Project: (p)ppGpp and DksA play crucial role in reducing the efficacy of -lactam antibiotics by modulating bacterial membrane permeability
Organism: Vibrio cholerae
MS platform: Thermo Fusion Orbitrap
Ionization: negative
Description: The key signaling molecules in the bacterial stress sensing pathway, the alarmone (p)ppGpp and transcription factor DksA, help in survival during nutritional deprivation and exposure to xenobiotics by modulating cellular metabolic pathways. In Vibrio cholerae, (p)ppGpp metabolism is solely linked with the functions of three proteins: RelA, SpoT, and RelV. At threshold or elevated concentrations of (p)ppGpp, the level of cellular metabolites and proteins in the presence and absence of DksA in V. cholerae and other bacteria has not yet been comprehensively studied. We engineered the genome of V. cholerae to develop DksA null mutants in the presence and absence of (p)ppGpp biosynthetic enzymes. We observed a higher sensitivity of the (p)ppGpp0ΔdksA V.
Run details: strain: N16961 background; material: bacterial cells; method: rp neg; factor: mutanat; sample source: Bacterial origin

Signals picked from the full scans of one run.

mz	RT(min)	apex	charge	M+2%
147.9700	7.22	5.0e3	-	-
199.0597	7.22	4.4e3	-	-
128.9496	7.22	3.1e3	-	-
172.0978	7.25	2.2e4	-	-
135.0311	7.25	5.0e3	-	-
215.0925	7.25	4.9e3	-	-
149.0242	7.25	4.5e3	-	-
155.0712	7.25	4.5e3	-	-
640.8401	7.25	3.9e3	-	-
184.9159	7.28	5.5e3	-	-
167.0349	7.31	8.3e3	-	-
209.8338	7.31	4.1e3	-	-
201.1133	7.31	2.9e3	-	-
163.9287	7.31	2.9e3	-	-
140.9860	7.34	1.8e4	-	-
315.8777	7.34	4.7e3	-	-
492.8990	7.34	3.3e3	-	-
112.9991	7.37	1.6e4	-	-
179.9362	7.37	4.2e3	-	-
126.9791	7.40	4.3e3	-	-
226.9093	7.40	4.2e3	-	-
524.8664	7.40	2.9e3	-	-
154.9741	7.43	3.0e4	-	-
90.9954	7.43	1.3e4	-	-
468.8970	7.43	6.3e3	-	-
187.9344	7.43	5.8e3	-	-
176.9602	7.43	5.6e3	-	-
369.9023	7.43	4.0e3	-	-
198.9316	7.43	3.8e3	-	-
330.8993	7.43	3.3e3	-	-
186.1135	7.46	2.1e4	-	-
479.8691	7.46	6.3e3	-	-
146.9829	7.46	5.9e3	-	-
126.8808	7.46	4.9e3	-	-
435.9062	7.46	4.5e3	-	-
143.1076	7.46	4.1e3	-	-
185.9112	7.46	4.0e3	-	-
130.9789	7.46	3.6e3	-	-
231.9436	7.49	1.6e4	-	-
200.9980	7.49	6.3e3	-	-
91.2348	7.49	5.5e3	-	-
222.9836	7.49	5.2e3	-	-
456.8617	7.49	4.8e3	-	-
616.8614	7.49	4.8e3	-	-
234.9836	7.49	4.1e3	-	-
218.9634	7.49	3.8e3	-	-
566.9035	7.49	3.5e3	-	-
168.8362	7.52	1.6e4	-	-
172.8320	7.52	4.6e3	-	-
272.9122	7.52	4.6e3	-	-
416.8470	7.52	4.1e3	-	-
524.8491	7.52	4.0e3	-	-
170.8332	7.55	2.4e4	-	-
292.0064	7.55	9.4e3	-	-
656.8854	7.55	4.3e3	-	-
200.9196	7.55	4.2e3	-	-
135.0450	7.55	4.2e3	-	-
712.8398	7.55	4.1e3	-	-
232.9351	7.55	4.0e3	-	-
179.0349	7.58	1.2e4	-	-
349.9123	7.58	7.2e3	-	-
178.9937	7.58	6.4e3	-	-
536.8845	7.61	6.3e3	-	-
305.9268	7.61	4.2e3	-	-
383.8653	7.61	3.6e3	-	-
229.1558	7.64	1.9e4	-	-
166.9243	7.64	9.4e3	-	-
204.9567	7.64	8.9e3	-	-
264.9346	7.64	7.6e3	-	-
199.0976	7.64	6.8e3	-	-
252.9942	7.64	3.4e3	-	-
402.8851	7.64	3.3e3	-	-
215.0138	7.64	3.3e3	-	-
163.9286	7.64	3.1e3	-	-
143.0712	7.67	1.4e4	-	-
90.9933	7.67	1.3e4	-	-
90.7730	7.67	5.2e3	-	-
327.8594	7.67	4.9e3	-	-
91.0141	7.70	1.7e4	-	-
208.9366	7.70	1.5e4	-	-
396.9213	7.70	5.6e3	-	-
547.8569	7.70	4.7e3	-	-
299.9312	7.70	3.4e3	-	-
164.9272	7.73	3.0e4	-	-
233.0018	7.73	7.0e3	-	-
260.0046	7.73	6.6e3	-	-
264.9917	7.73	5.7e3	-	-
456.8615	7.73	4.4e3	-	-
229.9374	7.73	4.2e3	-	-
438.8742	7.73	3.9e3	-	-
219.0306	7.76	2.2e4	-	-
147.9628	7.76	1.3e4	-	-
417.8998	7.76	6.4e3	-	-
566.9034	7.76	5.4e3	-	-
485.8872	7.76	5.3e3	-	-
413.0256	7.76	4.5e3	-	-
159.9818	7.76	4.0e3	-	-
197.0819	7.76	3.7e3	-	-
228.9941	7.79	1.3e4	-	-
163.0399	7.79	9.1e3	-	-
